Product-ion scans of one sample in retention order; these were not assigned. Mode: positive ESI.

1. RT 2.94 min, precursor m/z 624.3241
(393.9713 | 2)
(413.9771 | 2)
(415.9737 | 1)
(455.9877 | 2)
(475.9945 | 2)
(477.9900 | 4)
(540.0068 | 11)
(541.0104 | 1)
(558.0168 | 4)
(622.0291 | 100)

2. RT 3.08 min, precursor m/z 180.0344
(93.0448 | 12)
(106.0642 | 32)
(107.0722 | 16)
(122.0602 | 7)
(137.0159 | 79)
(138.0141 | 5)
(139.0120 | 6)
(139.0622 | 23)
(152.0729 | 8)
(165.0107 | 100)
(166.0129 | 10)
(167.0095 | 5)
(180.0356 | 40)

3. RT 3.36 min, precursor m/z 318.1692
(159.0935 | 100)
(207.0543 | 53)
(293.6430 | 47)
(315.6592 | 94)

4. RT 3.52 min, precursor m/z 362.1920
(89.0601 | 34)
(251.0782 | 18)
(277.0950 | 20)
(359.6875 | 23)
(360.1904 | 16)
(362.1901 | 100)

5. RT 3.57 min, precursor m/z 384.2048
(89.0607 | 4)
(177.1110 | 4)
(207.0558 | 4)
(233.0734 | 5)
(251.0786 | 5)
(381.1944 | 10)
(381.7002 | 20)
(382.2010 | 8)
(384.2062 | 100)

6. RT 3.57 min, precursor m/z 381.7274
(89.0609 | 87)
(133.0881 | 45)
(153.0676 | 27)
(161.0660 | 32)
(174.0747 | 54)
(177.1084 | 36)
(189.0416 | 37)
(196.0857 | 27)
(207.0527 | 67)
(227.1044 | 27)
(233.0692 | 63)
(240.1110 | 70)
(249.1158 | 27)
(251.0793 | 67)
(277.0970 | 100)
(281.1082 | 39)
(303.1091 | 41)
(321.1215 | 31)
(359.1832 | 85)
(359.6805 | 29)

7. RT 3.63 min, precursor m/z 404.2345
(89.0588 | 61)
(133.0860 | 87)
(144.0757 | 27)
(161.0648 | 29)
(163.0261 | 52)
(174.0717 | 30)
(177.1128 | 96)
(189.0457 | 39)
(196.0867 | 78)
(207.0550 | 70)
(218.0982 | 72)
(233.0703 | 92)
(240.1118 | 44)
(251.0811 | 100)
(277.0958 | 78)
(295.1105 | 29)
(303.1093 | 56)
(381.1966 | 82)
(381.6984 | 94)

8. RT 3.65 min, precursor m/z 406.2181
(89.0596 | 4)
(133.0848 | 8)
(177.1101 | 5)
(196.0845 | 5)
(207.0509 | 4)
(218.0971 | 4)
(233.0679 | 5)
(251.0847 | 5)
(403.2144 | 10)
(403.7091 | 20)
(406.2187 | 100)

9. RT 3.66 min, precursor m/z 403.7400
(218.0951 | 51)
(240.1129 | 49)
(251.0816 | 45)
(277.0957 | 100)

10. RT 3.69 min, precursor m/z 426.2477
(89.0599 | 65)
(133.0842 | 45)
(144.0768 | 31)
(161.0625 | 23)
(163.0241 | 19)
(166.0907 | 25)
(177.1131 | 34)
(196.0880 | 27)
(207.0536 | 31)
(217.1108 | 19)
(218.0969 | 29)
(221.1360 | 17)
(233.0634 | 31)
(240.1115 | 47)
(251.0793 | 68)
(262.1305 | 34)
(277.0954 | 59)
(303.1127 | 26)
(321.1213 | 29)
(365.1516 | 24)
(403.2111 | 100)
(403.7099 | 58)
(409.1780 | 30)

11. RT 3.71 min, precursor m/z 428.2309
(89.0601 | 3)
(133.0872 | 5)
(144.0770 | 3)
(207.0536 | 4)
(218.0989 | 5)
(233.0679 | 7)
(240.1078 | 4)
(251.0806 | 5)
(277.0948 | 5)
(321.1209 | 4)
(403.2123 | 3)
(425.2219 | 22)
(425.7263 | 24)
(426.2217 | 5)
(428.2309 | 100)

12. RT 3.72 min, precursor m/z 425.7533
(89.0575 | 69)
(177.1096 | 100)
(240.1148 | 96)
(251.0834 | 99)
(331.2153 | 92)
(403.2077 | 70)

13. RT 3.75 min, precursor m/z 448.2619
(89.0602 | 100)
(124.0798 | 20)
(133.0855 | 100)
(139.0501 | 24)
(144.0772 | 45)
(163.0280 | 26)
(174.0723 | 44)
(177.1134 | 74)
(180.1028 | 20)
(189.0435 | 25)
(196.0872 | 41)
(207.0524 | 46)
(218.0995 | 35)
(233.0728 | 38)
(251.0758 | 62)
(262.1217 | 40)
(271.1290 | 28)
(277.0943 | 80)
(284.1385 | 27)
(321.1192 | 44)
(347.1338 | 21)
(365.1485 | 28)
(409.1786 | 22)
(425.2221 | 84)
(425.7296 | 31)

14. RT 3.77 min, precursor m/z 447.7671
(89.0602 | 100)
(103.0393 | 62)
(133.0848 | 83)
(233.0573 | 47)
(251.0788 | 64)
(277.0993 | 95)
(425.2229 | 72)

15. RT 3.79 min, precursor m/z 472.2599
(89.0611 | 2)
(133.0869 | 3)
(144.0785 | 2)
(161.0677 | 1)
(174.0745 | 1)
(177.1133 | 2)
(199.0915 | 1)
(207.0502 | 1)
(218.0962 | 1)
(221.1361 | 1)
(229.1548 | 1)
(240.1120 | 1)
(251.0796 | 2)
(277.0963 | 1)
(331.1738 | 1)
(391.1927 | 1)
(435.2233 | 1)
(447.2408 | 2)
(447.7329 | 1)
(469.2507 | 15)
(469.7514 | 10)
(470.2533 | 3)
(470.7458 | 1)
(472.2590 | 100)

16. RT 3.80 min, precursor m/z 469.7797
(89.0612 | 59)
(102.0665 | 15)
(133.0864 | 83)
(144.0778 | 18)
(166.0927 | 18)
(177.1123 | 54)
(196.0848 | 31)
(218.1015 | 23)
(221.1346 | 15)
(233.0683 | 17)
(240.1106 | 15)
(251.0813 | 26)
(262.1237 | 19)
(271.1411 | 14)
(277.0995 | 25)
(287.1465 | 27)
(321.1233 | 22)
(343.1631 | 22)
(344.1729 | 100)
(345.1773 | 32)
(409.1823 | 12)
(447.2307 | 37)

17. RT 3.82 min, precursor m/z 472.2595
(89.0594 | 2)
(133.0871 | 4)
(177.1140 | 2)
(229.1582 | 2)
(251.0838 | 3)
(345.1754 | 2)
(447.2420 | 2)
(447.7434 | 2)
(469.2504 | 15)
(469.7554 | 11)
(470.2468 | 6)
(470.7513 | 2)
(472.2593 | 100)

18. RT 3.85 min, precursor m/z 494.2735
(89.0606 | 2)
(133.0874 | 3)
(144.0763 | 2)
(163.0311 | 1)
(166.0901 | 1)
(177.1123 | 3)
(188.1033 | 1)
(207.0548 | 1)
(218.1001 | 1)
(221.1381 | 1)
(233.0705 | 1)
(240.1159 | 1)
(251.0844 | 1)
(262.1258 | 1)
(277.0992 | 1)
(287.1469 | 1)
(303.1140 | 1)
(469.2466 | 1)
(469.7532 | 1)
(491.2625 | 9)
(491.7652 | 7)
(492.2675 | 4)
(492.7638 | 1)
(494.2740 | 100)

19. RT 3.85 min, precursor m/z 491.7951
(89.0602 | 90)
(133.0876 | 100)
(144.0776 | 48)
(166.0894 | 22)
(174.0727 | 24)
(177.1121 | 67)
(188.1046 | 27)
(207.0503 | 39)
(218.1022 | 28)
(251.0799 | 30)
(262.1238 | 21)
(277.0960 | 30)
(469.2448 | 38)

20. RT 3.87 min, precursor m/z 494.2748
(73.0305 | 6)
(80.0549 | 9)
(87.0432 | 5)
(89.0614 | 20)
(102.0687 | 7)
(113.0600 | 4)
(124.0819 | 8)
(133.0861 | 30)
(134.0893 | 3)
(144.0780 | 3)
(155.1004 | 4)
(177.1126 | 13)
(491.2637 | 6)
(491.7672 | 7)
(494.2750 | 100)

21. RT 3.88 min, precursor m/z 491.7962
(80.0554 | 20)
(89.0608 | 41)
(102.0685 | 32)
(124.0811 | 35)
(133.0863 | 100)
(144.0782 | 12)
(177.1130 | 33)
(263.1418 | 9)

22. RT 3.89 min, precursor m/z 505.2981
(73.0327 | 7)
(80.0552 | 10)
(89.0605 | 100)
(102.0697 | 7)
(124.0811 | 17)
(131.0710 | 10)
(133.0866 | 98)
(134.0909 | 7)
(144.0781 | 25)
(145.0829 | 5)
(159.0925 | 8)
(177.1125 | 36)
(199.0943 | 8)
(221.1387 | 6)
(331.1796 | 8)
(349.1760 | 6)
(391.1935 | 7)
(393.2133 | 7)
(435.2209 | 7)
(502.3201 | 6)

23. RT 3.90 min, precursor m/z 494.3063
(80.0556 | 21)
(87.0478 | 11)
(89.0616 | 71)
(102.0681 | 21)
(124.0804 | 36)
(133.0864 | 100)
(177.1135 | 39)
(491.2667 | 31)
(491.7682 | 20)
(492.2666 | 12)

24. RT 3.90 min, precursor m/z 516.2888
(89.0604 | 1)
(133.0866 | 4)
(144.0786 | 2)
(177.1135 | 2)
(199.1474 | 1)
(233.0744 | 1)
(251.0823 | 1)
(337.2551 | 1)
(462.2766 | 1)
(491.2687 | 1)
(513.2764 | 9)
(513.7845 | 6)
(514.2787 | 4)
(514.7814 | 1)
(516.2885 | 100)

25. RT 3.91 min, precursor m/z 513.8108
(89.0604 | 72)
(102.0670 | 22)
(133.0864 | 100)
(144.0770 | 31)
(155.0999 | 24)
(177.1131 | 66)
(277.1017 | 21)
(319.2350 | 16)
(462.2675 | 22)

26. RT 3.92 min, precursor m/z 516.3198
(73.0299 | 18)
(80.0555 | 15)
(87.0457 | 8)
(89.0609 | 62)
(102.0694 | 38)
(115.0743 | 5)
(124.0816 | 16)
(131.0724 | 5)
(133.0873 | 100)
(134.0931 | 6)
(146.0946 | 9)
(155.0994 | 5)
(175.0961 | 5)
(177.1143 | 26)
(221.1441 | 5)
(513.2791 | 15)
(513.7841 | 17)
(514.2722 | 6)

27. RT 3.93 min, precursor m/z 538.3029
(89.0612 | 2)
(133.0867 | 3)
(144.0780 | 2)
(166.0926 | 1)
(177.1143 | 2)
(188.1057 | 1)
(196.0890 | 1)
(265.1669 | 1)
(277.0988 | 1)
(513.2793 | 1)
(535.2919 | 7)
(535.7946 | 6)
(536.2944 | 2)
(536.7924 | 1)
(538.3031 | 100)

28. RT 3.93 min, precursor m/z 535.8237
(89.0607 | 63)
(102.0695 | 14)
(124.0814 | 17)
(133.0873 | 100)
(134.0914 | 17)
(144.0787 | 45)
(166.0911 | 37)
(177.1117 | 81)
(188.1029 | 22)
(207.0589 | 12)
(218.0980 | 10)
(221.1360 | 10)
(222.1402 | 10)
(233.0680 | 13)
(240.1162 | 15)
(251.0865 | 10)
(277.0988 | 28)
(409.1802 | 10)
(513.2781 | 19)
(533.3929 | 18)

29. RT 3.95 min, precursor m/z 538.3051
(87.0442 | 1)
(89.0617 | 8)
(102.0696 | 4)
(124.0819 | 4)
(131.0712 | 1)
(133.0869 | 15)
(134.0901 | 2)
(144.0847 | 1)
(146.0948 | 2)
(155.0998 | 2)
(168.1059 | 1)
(177.1148 | 6)
(207.0550 | 1)
(221.1421 | 1)
(251.0816 | 1)
(535.2996 | 5)
(535.7928 | 5)
(536.3001 | 2)
(538.3052 | 100)

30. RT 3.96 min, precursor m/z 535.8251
(73.0302 | 12)
(80.0569 | 12)
(87.0495 | 7)
(89.0614 | 68)
(102.0689 | 35)
(120.0821 | 6)
(124.0827 | 22)
(131.0728 | 6)
(133.0870 | 100)
(144.0771 | 11)
(146.0960 | 8)
(155.0997 | 10)
(159.1047 | 7)
(177.1131 | 35)
(262.1322 | 8)
(277.0996 | 7)

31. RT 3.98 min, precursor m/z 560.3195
(89.0617 | 2)
(133.0884 | 3)
(134.0948 | 1)
(144.0786 | 2)
(166.0930 | 1)
(177.1166 | 2)
(210.1156 | 1)
(251.0848 | 1)
(277.0951 | 1)
(557.3078 | 7)
(557.8113 | 4)
(558.3100 | 2)
(560.3187 | 100)

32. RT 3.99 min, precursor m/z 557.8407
(89.0604 | 41)
(102.0702 | 28)
(103.0408 | 11)
(111.0750 | 8)
(124.0811 | 15)
(133.0867 | 100)
(144.0770 | 26)
(155.1024 | 13)
(159.1018 | 8)
(166.0901 | 15)
(177.1128 | 36)
(221.1449 | 19)
(229.1564 | 8)
(233.0715 | 10)
(251.0826 | 10)
(535.2918 | 12)

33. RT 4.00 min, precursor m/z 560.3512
(58.0450 | 9)
(73.0303 | 11)
(80.0562 | 17)
(87.0460 | 6)
(88.0471 | 3)
(89.0614 | 75)
(90.0648 | 4)
(102.0702 | 32)
(111.0736 | 4)
(124.0827 | 38)
(131.0707 | 4)
(133.0883 | 100)
(134.0909 | 9)
(146.0961 | 16)
(155.0990 | 10)
(159.1041 | 3)
(166.0924 | 3)
(175.1038 | 3)
(177.1154 | 31)
(188.1092 | 4)
(199.1292 | 4)
(221.1416 | 6)
(557.3152 | 9)
(557.8127 | 9)
(558.3026 | 4)
(558.8106 | 4)

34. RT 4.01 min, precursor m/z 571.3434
(87.0479 | 6)
(89.0614 | 53)
(102.0713 | 7)
(124.0828 | 9)
(131.0720 | 6)
(133.0879 | 100)
(134.0920 | 5)
(144.0790 | 51)
(155.0997 | 8)
(166.0919 | 23)
(177.1150 | 60)
(178.1185 | 5)
(188.1065 | 10)
(221.1432 | 21)
(243.1219 | 4)
(265.1723 | 4)
(287.1491 | 7)
(331.1772 | 6)
(375.2045 | 7)
(393.2198 | 4)
(435.2316 | 4)
(479.2584 | 5)
(481.2704 | 5)
(525.2925 | 6)
(567.8104 | 4)
(568.3121 | 5)
(568.8100 | 6)
(569.3195 | 5)

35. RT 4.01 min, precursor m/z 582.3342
(89.0619 | 1)
(133.0881 | 2)
(144.0791 | 2)
(166.0928 | 1)
(177.1145 | 2)
(188.1053 | 1)
(221.1440 | 1)
(579.3248 | 6)
(579.8278 | 3)
(580.3266 | 2)
(580.8274 | 1)
(582.3345 | 100)

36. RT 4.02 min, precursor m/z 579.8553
(89.0618 | 40)
(90.0643 | 9)
(122.0691 | 8)
(124.0827 | 17)
(133.0876 | 100)
(134.0913 | 6)
(144.0801 | 67)
(153.0842 | 9)
(155.1017 | 14)
(166.0911 | 34)
(177.1157 | 61)
(188.1072 | 20)
(199.0986 | 10)
(221.1434 | 19)
(284.1459 | 6)
(331.1831 | 9)
(375.2071 | 6)
(419.2339 | 7)
(525.2866 | 6)
(557.3115 | 10)
(567.3085 | 8)
(578.3021 | 9)

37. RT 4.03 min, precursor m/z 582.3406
(73.0305 | 2)
(80.0573 | 5)
(87.0460 | 3)
(89.0622 | 20)
(102.0698 | 9)
(103.0424 | 2)
(111.0742 | 1)
(117.0925 | 1)
(124.0827 | 9)
(131.0732 | 2)
(133.0882 | 35)
(142.0943 | 1)
(144.0784 | 3)
(146.0968 | 5)
(155.1039 | 4)
(166.0931 | 1)
(168.1087 | 2)
(175.0989 | 1)
(177.1153 | 14)
(178.1211 | 2)
(190.1252 | 1)
(210.1182 | 1)
(221.1438 | 3)
(558.0239 | 2)
(579.3259 | 6)
(579.8316 | 3)
(580.3326 | 2)
(582.3347 | 100)

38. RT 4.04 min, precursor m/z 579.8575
(58.0453 | 7)
(73.0310 | 3)
(80.0561 | 11)
(87.0458 | 15)
(89.0620 | 58)
(102.0697 | 40)
(111.0768 | 7)
(115.0784 | 4)
(124.0821 | 36)
(131.0721 | 6)
(133.0879 | 100)
(134.0932 | 5)
(142.0949 | 4)
(144.0821 | 5)
(146.0971 | 10)
(155.1032 | 22)
(166.0917 | 12)
(175.0980 | 6)
(177.1157 | 38)
(188.1080 | 3)
(221.1424 | 12)
(251.0848 | 5)
(265.1724 | 7)

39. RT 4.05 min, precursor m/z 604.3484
(89.0613 | 1)
(133.0877 | 2)
(144.0798 | 3)
(166.0935 | 1)
(177.1158 | 1)
(188.1076 | 1)
(221.1455 | 1)
(462.2123 | 1)
(464.2328 | 1)
(601.3403 | 7)
(601.8431 | 3)
(602.3470 | 2)
(602.8375 | 1)
(604.3488 | 100)

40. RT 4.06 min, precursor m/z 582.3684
(73.0301 | 7)
(80.0563 | 9)
(87.0465 | 19)
(89.0619 | 68)
(102.0704 | 34)
(117.0942 | 5)
(124.0827 | 26)
(133.0889 | 100)
(134.0917 | 9)
(146.0954 | 14)
(155.1014 | 15)
(159.1054 | 6)
(166.0945 | 6)
(177.1162 | 39)
(221.1430 | 13)
(283.1893 | 5)
(558.0308 | 8)
(559.9733 | 6)
(562.3096 | 5)
(567.3000 | 7)
(579.3242 | 18)
(579.8208 | 7)
(580.3313 | 9)

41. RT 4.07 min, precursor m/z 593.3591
(89.0617 | 14)
(131.0732 | 2)
(133.0889 | 25)
(144.0794 | 10)
(166.0929 | 7)
(177.1154 | 13)
(210.1216 | 2)
(221.1431 | 2)
(287.1588 | 2)
(343.1741 | 100)
(344.1770 | 22)
(345.1786 | 6)
(466.2465 | 9)
(467.2502 | 10)
(468.2567 | 3)
(469.2626 | 2)
(589.8289 | 2)
(590.3276 | 3)
(591.3324 | 16)
(591.6681 | 2)

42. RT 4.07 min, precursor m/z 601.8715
(73.0307 | 11)
(80.0572 | 11)
(87.0450 | 11)
(89.0617 | 66)
(90.0631 | 5)
(102.0698 | 29)
(103.0432 | 4)
(111.0750 | 4)
(124.0835 | 34)
(131.0743 | 6)
(133.0889 | 100)
(144.0791 | 14)
(146.0984 | 11)
(155.1023 | 11)
(166.0943 | 9)
(168.1119 | 5)
(177.1155 | 43)
(188.1048 | 4)
(199.1275 | 6)
(218.1043 | 4)
(221.1465 | 6)
(251.0835 | 4)
(309.1955 | 4)
(569.3273 | 4)

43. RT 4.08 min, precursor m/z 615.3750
(80.0586 | 4)
(87.0475 | 5)
(89.0624 | 48)
(102.0701 | 6)
(124.0830 | 9)
(131.0737 | 5)
(133.0891 | 100)
(134.0917 | 7)
(144.0811 | 39)
(155.1026 | 5)
(166.0944 | 21)
(177.1165 | 45)
(178.1187 | 7)
(180.1063 | 3)
(188.1079 | 6)
(210.1199 | 4)
(221.1436 | 13)
(243.1301 | 4)
(283.1813 | 4)
(287.1580 | 3)
(331.1828 | 3)
(365.1613 | 6)
(435.2309 | 4)
(481.2763 | 5)
(611.3439 | 3)
(611.8455 | 10)
(612.3475 | 16)
(613.3199 | 7)

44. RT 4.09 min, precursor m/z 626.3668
(89.0610 | 2)
(133.0882 | 3)
(144.0802 | 2)
(166.0936 | 2)
(177.1171 | 2)
(188.1063 | 1)
(210.1252 | 1)
(353.9608 | 1)
(394.9917 | 1)
(413.9829 | 1)
(416.9817 | 1)
(456.0009 | 1)
(457.0065 | 1)
(477.0116 | 1)
(478.0068 | 2)
(479.0062 | 2)
(540.0201 | 2)
(541.0215 | 4)
(542.0253 | 1)
(559.0359 | 2)
(622.0440 | 2)
(623.0482 | 49)
(623.3577 | 6)
(623.8568 | 5)
(624.0512 | 14)
(624.3576 | 2)
(624.8553 | 1)
(626.3652 | 100)

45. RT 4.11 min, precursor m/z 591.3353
(343.1756 | 100)
(344.1785 | 23)
(345.1824 | 3)
(464.2314 | 2)
(465.2384 | 2)
(466.2484 | 6)
(467.2546 | 6)
(468.2598 | 2)
(589.3201 | 3)
(591.3350 | 13)

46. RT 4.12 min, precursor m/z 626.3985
(80.0569 | 2)
(89.0627 | 10)
(102.0703 | 5)
(111.0743 | 1)
(124.0831 | 5)
(131.0728 | 1)
(133.0898 | 20)
(134.0941 | 1)
(146.0969 | 2)
(155.1033 | 2)
(177.1158 | 4)
(289.9468 | 2)
(332.9646 | 1)
(393.9839 | 2)
(415.9868 | 1)
(457.0027 | 2)
(477.0084 | 2)
(478.0031 | 2)
(479.0086 | 4)
(540.0234 | 3)
(541.0248 | 10)
(542.0284 | 2)
(559.0353 | 4)
(622.0492 | 4)
(623.0502 | 100)
(623.3625 | 2)
(623.8641 | 2)
(624.0526 | 24)

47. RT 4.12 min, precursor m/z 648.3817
(89.0623 | 1)
(133.0892 | 5)
(144.0805 | 2)
(166.0947 | 2)
(177.1167 | 2)
(188.1092 | 1)
(210.1221 | 1)
(221.1455 | 1)
(613.3615 | 1)
(645.3695 | 6)
(645.8743 | 4)
(646.3702 | 1)
(648.3810 | 100)

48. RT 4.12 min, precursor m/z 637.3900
(89.0623 | 67)
(102.0729 | 8)
(124.0834 | 9)
(131.0740 | 8)
(133.0892 | 100)
(134.0899 | 17)
(144.0809 | 49)
(155.1055 | 11)
(166.0952 | 33)
(175.1006 | 8)
(177.1171 | 53)
(178.1259 | 7)
(188.1092 | 7)
(221.1450 | 27)
(229.1624 | 5)
(283.1879 | 8)
(309.2010 | 5)
(331.1844 | 6)
(387.1380 | 9)
(525.3071 | 6)
(602.0385 | 14)
(633.8518 | 13)
(634.3588 | 8)
(634.8552 | 7)
(635.3602 | 5)

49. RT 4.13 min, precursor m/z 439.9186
(89.0629 | 16)
(102.0704 | 17)
(124.0842 | 10)
(133.0896 | 43)
(144.0795 | 14)
(177.1200 | 17)
(207.0588 | 14)
(218.1098 | 11)
(221.1430 | 12)
(232.1305 | 12)
(233.0763 | 19)
(240.1182 | 14)
(251.0834 | 32)
(277.1040 | 34)
(437.2439 | 17)
(437.9106 | 100)
(438.2480 | 63)
(439.9198 | 37)

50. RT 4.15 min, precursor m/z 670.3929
(89.0616 | 1)
(133.0898 | 4)
(144.0807 | 3)
(166.0938 | 3)
(177.1162 | 2)
(188.1083 | 1)
(210.1232 | 1)
(221.1418 | 1)
(667.3841 | 5)
(667.8842 | 4)
(668.3905 | 2)
(668.8870 | 1)
(670.3928 | 100)

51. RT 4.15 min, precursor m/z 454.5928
(89.0626 | 15)
(124.0769 | 7)
(133.0893 | 25)
(144.0799 | 16)
(161.0677 | 9)
(163.0267 | 7)
(177.1156 | 14)
(180.1055 | 21)
(183.0809 | 8)
(196.0896 | 12)
(207.0594 | 12)
(218.1074 | 9)
(233.0742 | 15)
(240.1177 | 9)
(251.0877 | 20)
(277.1041 | 35)
(303.1178 | 7)
(321.1242 | 10)
(365.1565 | 9)
(437.9100 | 9)
(452.9207 | 100)

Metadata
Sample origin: Homo sapiens
Mass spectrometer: impact
Clinical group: Crohn's disease
Treatment: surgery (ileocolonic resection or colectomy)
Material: feces
Dataset: SEED Grants - IBD Fecal
Repository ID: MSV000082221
